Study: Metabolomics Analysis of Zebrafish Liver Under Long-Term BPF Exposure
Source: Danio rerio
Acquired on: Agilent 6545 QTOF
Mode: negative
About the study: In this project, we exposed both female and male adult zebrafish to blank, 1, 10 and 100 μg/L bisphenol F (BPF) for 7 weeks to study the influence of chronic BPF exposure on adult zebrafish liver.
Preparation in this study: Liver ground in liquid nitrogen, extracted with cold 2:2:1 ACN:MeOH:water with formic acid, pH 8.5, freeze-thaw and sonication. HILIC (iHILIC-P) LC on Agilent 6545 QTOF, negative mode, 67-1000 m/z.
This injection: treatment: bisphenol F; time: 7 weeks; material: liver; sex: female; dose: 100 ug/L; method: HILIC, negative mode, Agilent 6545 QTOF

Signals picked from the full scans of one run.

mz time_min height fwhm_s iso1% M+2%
320.0 6.86 3.3e2 6 - -
123.9 6.98 3.2e2 5 - -
81.0 6.98 3.1e2 33 - -
193.0 7.16 3.2e2 7 - -
129.0 7.21 3.4e2 8 - -
143.1 7.23 3.3e2 32 - -
160.0 7.30 2.9e2 7 - -
121.0 7.53 3.0e2 8 - -
176.9 7.53 3.0e2 10 - -
560.9 7.53 2.8e2 13 - -
222.0 7.56 2.7e2 5 - -
157.1 7.74 2.9e2 19 - -
319.0 7.78 3.3e2 5 - -
147.0 7.81 2.5e2 6 - -
81.0 7.94 3.0e2 20 - -
143.1 7.99 3.0e2 9 - -
358.9 8.07 3.3e2 5 - -
304.0 8.16 3.0e2 13 - -
143.1 8.46 3.3e2 18 - -
147.0 8.49 3.1e2 8 - -
157.1 8.51 2.7e2 17 - -
175.0 8.65 3.2e2 28 - -
96.0 8.72 3.4e2 24 - -
97.0 8.85 3.1e2 6 - -
97.0 9.38 3.3e2 63 - -
143.1 9.42 2.7e2 4 - -
123.0 9.55 3.2e2 6 - -
143.1 9.63 3.3e2 43 - -
293.2 9.65 3.1e2 16 - -
133.0 9.68 2.7e2 8 - -
123.0 9.83 2.6e2 12 - -
157.1 10.03 2.8e2 17 - -
191.0 10.06 2.9e2 21 - -
238.9 10.11 3.3e2 4 - -
293.2 10.43 3.1e2 72 - -
115.1 10.45 3.1e2 13 - -
143.1 10.74 3.1e2 10 - -
123.9 10.94 2.4e2 15 - -
107.9 10.99 2.4e2 7 - -
143.1 11.08 3.0e2 18 - -
560.9 11.19 2.8e2 6 - -
293.2 11.32 2.9e2 22 - -
97.0 11.32 2.8e2 24 - -
107.9 11.34 3.0e2 12 - -
293.2 11.61 3.3e2 15 - -
560.9 11.90 2.8e2 17 - -
293.2 11.94 2.3e2 5 - -
116.9 11.95 3.2e2 7 - -
250.0 12.10 2.9e2 12 - -
293.2 12.19 3.0e2 21 - -
194.9 12.25 2.9e2 16 - -
115.1 12.90 3.1e2 33 - -
234.9 13.05 2.9e2 17 - -
107.9 13.15 2.5e2 10 - -
89.0 13.18 3.2e2 18 - -
339.9 13.26 2.5e2 17 - -
123.9 13.38 2.8e2 8 - -
77.0 13.41 3.1e2 7 - -
133.0 13.46 2.6e2 8 - -
89.0 13.56 2.6e2 11 - -
89.0 13.81 2.9e2 7 - -
234.9 13.83 3.2e2 37 - -
283.3 14.69 3.0e2 10 - -
123.9 15.05 2.7e2 10 - -
283.3 15.47 3.0e2 26 - -
96.0 15.55 3.0e2 11 - -
246.0 16.13 3.4e2 13 - -
491.0 16.15 2.7e2 20 - -
85.0 16.18 3.2e2 14 - -
325.0 16.18 2.9e2 10 - -
445.0 16.20 3.2e2 15 - -
265.0 16.20 2.8e2 9 - -
246.0 16.43 3.2e2 45 - -
415.0 16.60 2.8e2 9 - -
491.0 16.75 3.3e2 24 - -
196.0 17.00 3.1e2 32 - -
246.0 17.28 3.2e2 7 - -
325.0 17.32 3.1e2 50 - -
196.0 17.37 2.8e2 13 - -
183.0 17.42 2.7e2 27 - -
95.0 17.42 2.6e2 8 - -
491.0 17.45 3.1e2 10 - -
246.0 17.45 2.9e2 21 - -
85.0 17.62 3.4e2 15 - -
415.0 17.77 2.5e2 10 - -
95.0 17.83 2.7e2 10 - -
491.0 17.90 3.1e2 22 - -
495.0 18.00 3.0e2 8 - -
246.0 18.14 3.1e2 5 - -
183.0 18.24 2.6e2 8 - -
196.0 18.25 2.7e2 28 - -
95.0 18.30 2.7e2 17 - -
246.0 18.40 2.5e2 7 - -
85.0 18.42 3.0e2 13 - -
957.0 18.44 2.9e2 19 - -
325.0 18.45 2.9e2 44 - -
491.0 18.55 3.3e2 61 - -
85.0 18.64 3.1e2 11 - -
183.0 18.75 2.8e2 29 - -
325.0 18.77 2.9e2 14 - -
